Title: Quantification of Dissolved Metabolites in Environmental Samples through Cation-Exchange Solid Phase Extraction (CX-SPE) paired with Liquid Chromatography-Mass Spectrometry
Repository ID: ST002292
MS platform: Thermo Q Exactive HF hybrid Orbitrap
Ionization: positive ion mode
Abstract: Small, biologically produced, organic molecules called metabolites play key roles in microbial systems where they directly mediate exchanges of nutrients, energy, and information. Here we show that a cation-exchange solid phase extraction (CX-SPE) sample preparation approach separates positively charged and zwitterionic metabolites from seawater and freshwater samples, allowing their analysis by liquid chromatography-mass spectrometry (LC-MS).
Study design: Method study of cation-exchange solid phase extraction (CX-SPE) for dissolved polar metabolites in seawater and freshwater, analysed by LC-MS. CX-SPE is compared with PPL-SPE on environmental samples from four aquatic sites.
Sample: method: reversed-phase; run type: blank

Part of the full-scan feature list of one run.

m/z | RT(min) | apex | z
492.427 | 13.19 | 8.7e4 | 1
111.522 | 13.19 | 5.5e4 | -
193.974 | 13.20 | 9.0e4 | -
102.092 | 13.21 | 1.4e5 | -
102.092 | 13.26 | 1.2e5 | -
111.522 | 13.27 | 5.3e4 | -
102.028 | 13.28 | 1.1e5 | -
448.400 | 13.28 | 8.5e4 | -
122.538 | 13.28 | 6.6e4 | -
94.546 | 13.29 | 1.2e5 | -
102.092 | 13.32 | 1.4e5 | -
91.030 | 13.33 | 1.9e5 | -
188.564 | 13.34 | 1.8e5 | -
223.002 | 13.34 | 5.4e4 | -
111.522 | 13.35 | 5.8e4 | -
102.092 | 13.39 | 1.4e5 | -
94.546 | 13.39 | 1.1e5 | -
91.030 | 13.40 | 1.6e5 | -
188.564 | 13.41 | 1.8e5 | -
95.050 | 13.41 | 1.0e5 | -
124.041 | 13.44 | 6.6e4 | -
102.092 | 13.44 | 1.3e5 | -
102.028 | 13.45 | 9.8e4 | -
91.030 | 13.45 | 1.7e5 | -
122.556 | 13.46 | 7.0e4 | -
94.546 | 13.47 | 1.2e5 | -
102.041 | 13.48 | 1.1e5 | -
419.316 | 13.48 | 5.5e4 | -
95.050 | 13.52 | 9.7e4 | -
223.003 | 13.53 | 5.3e4 | -
91.030 | 13.57 | 1.7e5 | -
463.426 | 13.61 | 5.6e4 | -
91.030 | 13.64 | 1.5e5 | -
702.214 | 13.65 | 2.2e5 | 1
102.092 | 13.66 | 1.3e5 | -
188.564 | 13.68 | 1.3e5 | -
111.522 | 13.68 | 6.2e4 | -
102.092 | 13.70 | 1.3e5 | -
368.154 | 13.71 | 1.1e5 | 1
91.030 | 13.71 | 1.6e5 | -
122.539 | 13.72 | 6.1e4 | -
122.556 | 13.72 | 5.3e4 | -
124.041 | 13.72 | 7.0e4 | -
94.546 | 13.74 | 1.2e5 | -
494.320 | 13.75 | 5.0e4 | -
91.030 | 13.76 | 1.5e5 | -
94.547 | 13.76 | 7.5e4 | -
205.017 | 13.77 | 2.0e5 | -
102.092 | 13.79 | 1.3e5 | -
489.442 | 13.80 | 5.1e4 | -
102.041 | 13.81 | 9.4e4 | -
122.556 | 13.81 | 6.3e4 | -
91.030 | 13.81 | 1.6e5 | -
132.035 | 13.83 | 6.9e4 | -
447.348 | 13.83 | 5.7e4 | -
111.522 | 13.83 | 5.4e4 | -
576.467 | 13.84 | 9.0e4 | 1
553.391 | 13.85 | 1.3e5 | 1
326.208 | 13.85 | 5.1e4 | -
91.030 | 13.86 | 1.9e5 | -
105.045 | 13.87 | 1.3e5 | -
91.030 | 13.91 | 1.7e5 | -
388.394 | 13.91 | 5.7e4 | -
102.092 | 13.92 | 1.4e5 | -
124.041 | 13.94 | 6.2e4 | -
368.389 | 13.96 | 1.3e5 | 1
91.030 | 13.99 | 1.7e5 | -
111.522 | 13.99 | 5.1e4 | -
670.468 | 14.01 | 8.7e4 | 1
509.505 | 14.03 | 7.5e4 | 1
111.522 | 14.05 | 5.0e4 | -
188.563 | 14.08 | 1.1e5 | -
224.113 | 14.09 | 6.0e4 | -
91.030 | 14.10 | 1.6e5 | -
776.233 | 14.11 | 1.4e5 | 1
102.027 | 14.11 | 7.4e4 | -
122.538 | 14.11 | 5.9e4 | -
124.041 | 14.12 | 5.4e4 | -
484.473 | 14.13 | 1.5e5 | 1
102.041 | 14.13 | 7.7e4 | -
122.556 | 14.13 | 5.9e4 | -
564.430 | 14.14 | 1.1e5 | 1
537.536 | 14.14 | 6.6e4 | 1
102.028 | 14.16 | 7.5e4 | -
94.547 | 14.17 | 6.1e4 | -
124.042 | 14.17 | 5.1e4 | -
91.030 | 14.19 | 1.6e5 | -
102.092 | 14.19 | 1.4e5 | -
188.564 | 14.19 | 1.2e5 | -
91.030 | 14.22 | 1.8e5 | -
111.522 | 14.23 | 6.5e4 | -
519.140 | 14.24 | 8.4e4 | 1
102.041 | 14.25 | 7.6e4 | -
122.556 | 14.25 | 6.2e4 | -
139.988 | 14.29 | 2.1e5 | -
411.362 | 14.29 | 7.3e4 | -
91.030 | 14.31 | 1.6e5 | -
124.041 | 14.33 | 5.4e4 | -
124.041 | 14.34 | 5.1e4 | -
698.500 | 14.36 | 7.1e4 | 1
111.522 | 14.36 | 5.0e4 | -
102.092 | 14.37 | 1.5e5 | -
214.943 | 14.38 | 1.6e5 | -
583.597 | 14.39 | 6.7e4 | -
91.030 | 14.40 | 1.7e5 | -
559.518 | 14.40 | 3.0e5 | 1
582.594 | 14.41 | 1.6e5 | -
141.984 | 14.43 | 9.3e4 | -
102.092 | 14.45 | 1.2e5 | -
102.028 | 14.45 | 6.9e4 | -
111.522 | 14.46 | 5.5e4 | -
102.041 | 14.46 | 6.5e4 | -
130.159 | 14.46 | 6.3e4 | -
184.986 | 14.47 | 6.3e4 | -
94.547 | 14.47 | 5.7e4 | -
565.567 | 14.49 | 6.4e4 | -
181.015 | 14.50 | 1.5e5 | -
850.252 | 14.51 | 1.2e5 | 1
112.018 | 14.54 | 2.5e5 | -
91.030 | 14.54 | 1.6e5 | -
316.155 | 14.57 | 8.1e4 | -
91.030 | 14.58 | 1.7e5 | -
318.210 | 14.59 | 2.8e5 | 2
553.370 | 14.59 | 1.5e5 | 1
338.724 | 14.59 | 1.1e5 | 2
329.215 | 14.59 | 5.7e4 | -
111.522 | 14.59 | 5.6e4 | -
520.437 | 14.59 | 5.2e4 | -
223.002 | 14.60 | 5.2e4 | -
576.466 | 14.60 | 5.3e4 | -
588.503 | 14.60 | 4.9e4 | -
91.030 | 14.61 | 1.5e5 | -
210.205 | 14.63 | 7.0e4 | -
114.128 | 14.63 | 6.0e4 | -
226.012 | 14.63 | 5.2e4 | -
183.010 | 14.63 | 6.4e4 | -
102.041 | 14.65 | 5.1e4 | -
102.028 | 14.67 | 5.8e4 | -
111.522 | 14.67 | 5.2e4 | -
132.531 | 14.68 | 2.2e5 | -
207.018 | 14.70 | 7.7e4 | -
233.872 | 14.72 | 9.3e4 | -
91.030 | 14.72 | 1.6e5 | -
102.028 | 14.73 | 5.6e4 | -
216.940 | 14.74 | 1.2e5 | -
111.522 | 14.74 | 6.7e4 | -
610.625 | 14.75 | 1.3e5 | 1
664.672 | 14.75 | 5.0e4 | -
587.549 | 14.75 | 2.5e5 | 1
231.875 | 14.75 | 1.0e5 | -
102.041 | 14.77 | 5.0e4 | -
128.107 | 14.83 | 7.4e4 | -
392.231 | 14.84 | 6.2e4 | 2
685.436 | 14.86 | 3.7e5 | 1
412.744 | 14.86 | 1.3e5 | 2
111.522 | 14.88 | 5.9e4 | -
91.030 | 14.89 | 1.6e5 | -
91.030 | 14.94 | 1.7e5 | -
111.522 | 14.94 | 5.9e4 | -
102.041 | 14.98 | 5.1e4 | -
91.030 | 14.99 | 1.5e5 | -
110.522 | 15.05 | 1.4e5 | -
132.048 | 15.07 | 1.5e5 | -
593.599 | 15.08 | 2.1e5 | -
91.030 | 15.09 | 1.4e5 | -
594.602 | 15.10 | 8.9e4 | -
291.831 | 15.13 | 6.2e4 | -
679.432 | 15.15 | 1.5e5 | 1
102.027 | 15.18 | 4.9e4 | -
111.522 | 15.20 | 5.5e4 | -
91.030 | 15.20 | 1.5e5 | -
159.092 | 15.24 | 4.9e4 | -
91.030 | 15.27 | 1.6e5 | -
289.834 | 15.32 | 5.3e4 | -
111.522 | 15.32 | 5.0e4 | -
110.522 | 15.35 | 1.1e5 | -
110.522 | 15.39 | 1.0e5 | -
138.091 | 15.47 | 6.7e4 | -
758.223 | 15.49 | 1.8e5 | 1
110.522 | 15.54 | 9.3e4 | -
110.522 | 15.59 | 8.1e4 | -
264.160 | 15.71 | 1.4e5 | -
216.097 | 15.71 | 6.5e4 | -
110.522 | 15.72 | 7.2e4 | -
210.113 | 15.74 | 1.3e5 | 1
568.567 | 15.74 | 2.9e5 | 1
230.118 | 15.80 | 6.4e4 | -
206.154 | 15.84 | 2.9e5 | -
415.212 | 15.84 | 1.1e5 | -
832.242 | 15.84 | 1.0e5 | 1
514.317 | 15.84 | 5.5e4 | -
209.108 | 15.86 | 1.7e5 | -
110.522 | 15.88 | 6.6e4 | -
110.522 | 15.96 | 6.0e4 | -
110.522 | 16.01 | 5.3e4 | -
152.107 | 16.02 | 2.6e5 | -
110.522 | 16.11 | 5.1e4 | -
132.102 | 16.15 | 2.3e5 | -
297.936 | 16.19 | 5.2e4 | -
110.522 | 16.21 | 4.9e4 | -
155.154 | 16.21 | 2.8e5 | -
354.932 | 16.29 | 5.7e4 | -
596.598 | 16.31 | 7.0e4 | 1
181.012 | 16.43 | 9.9e4 | -
266.938 | 16.43 | 6.8e4 | -
223.989 | 16.54 | 2.5e5 | -
162.907 | 16.90 | 1.0e5 | -
203.934 | 16.90 | 7.5e4 | -
187.126 | 17.03 | 3.4e5 | -
233.201 | 17.08 | 8.4e4 | -
260.149 | 17.13 | 3.5e5 | -
229.068 | 17.22 | 2.7e5 | -
97.084 | 17.27 | 1.1e5 | -
233.111 | 17.29 | 9.7e4 | -
283.135 | 17.30 | 8.1e4 | -
365.136 | 17.33 | 5.2e4 | 1
217.106 | 17.45 | 7.5e4 | -
210.113 | 17.55 | 7.1e4 | -
214.180 | 17.57 | 1.0e5 | -
277.018 | 17.60 | 5.8e4 | -
210.113 | 17.66 | 5.7e4 | -
210.113 | 17.68 | 6.1e4 | -
437.194 | 17.70 | 6.7e4 | -
210.113 | 17.75 | 5.8e4 | -
360.275 | 17.81 | 6.1e4 | -
214.123 | 17.88 | 8.4e4 | -
250.178 | 17.89 | 1.5e5 | -
365.230 | 17.89 | 9.0e4 | -
395.241 | 17.89 | 9.0e4 | -
437.215 | 17.89 | 8.2e4 | -
450.140 | 17.89 | 7.2e4 | 1
231.929 | 17.90 | 5.4e4 | -
397.090 | 17.91 | 9.9e4 | -
458.197 | 17.93 | 7.0e4 | -
455.095 | 17.93 | 6.9e4 | -
146.980 | 17.93 | 2.2e5 | -
228.084 | 17.94 | 2.0e5 | -
432.239 | 17.94 | 1.1e5 | -
108.081 | 17.95 | 2.2e5 | -
200.147 | 17.95 | 1.3e5 | -
392.134 | 17.95 | 7.3e4 | -
250.090 | 17.95 | 6.3e4 | -
178.991 | 17.97 | 3.8e5 | -
182.165 | 17.97 | 3.8e5 | -
195.160 | 17.97 | 3.4e5 | -
220.156 | 17.97 | 3.1e5 | -
222.171 | 17.97 | 3.0e5 | -
233.151 | 17.97 | 3.0e5 | -
207.161 | 17.97 | 2.6e5 | -
182.129 | 17.97 | 2.6e5 | -
210.135 | 17.97 | 2.6e5 | -
144.113 | 17.97 | 2.5e5 | -
203.104 | 17.97 | 2.5e5 | -
222.099 | 17.97 | 2.4e5 | -
183.160 | 17.97 | 2.3e5 | -
229.120 | 17.97 | 2.3e5 | -
142.134 | 17.97 | 2.3e5 | -
222.135 | 17.97 | 2.2e5 | -
178.134 | 17.97 | 2.2e5 | -
158.129 | 17.97 | 2.2e5 | -
224.114 | 17.97 | 2.1e5 | -
196.156 | 17.97 | 2.0e5 | -
170.129 | 17.97 | 2.0e5 | -
153.102 | 17.97 | 1.9e5 | -
247.130 | 17.97 | 1.8e5 | -
135.092 | 17.97 | 1.7e5 | -
235.130 | 17.97 | 1.7e5 | -
234.171 | 17.97 | 1.7e5 | -
224.151 | 17.97 | 1.6e5 | -
209.140 | 17.97 | 1.6e5 | -
258.147 | 17.97 | 1.5e5 | -
245.151 | 17.97 | 1.5e5 | -
260.162 | 17.97 | 1.5e5 | -
141.139 | 17.97 | 1.5e5 | -
147.079 | 17.97 | 1.4e5 | -
259.167 | 17.97 | 1.3e5 | -
244.131 | 17.97 | 1.2e5 | -
247.167 | 17.98 | 1.9e5 | -
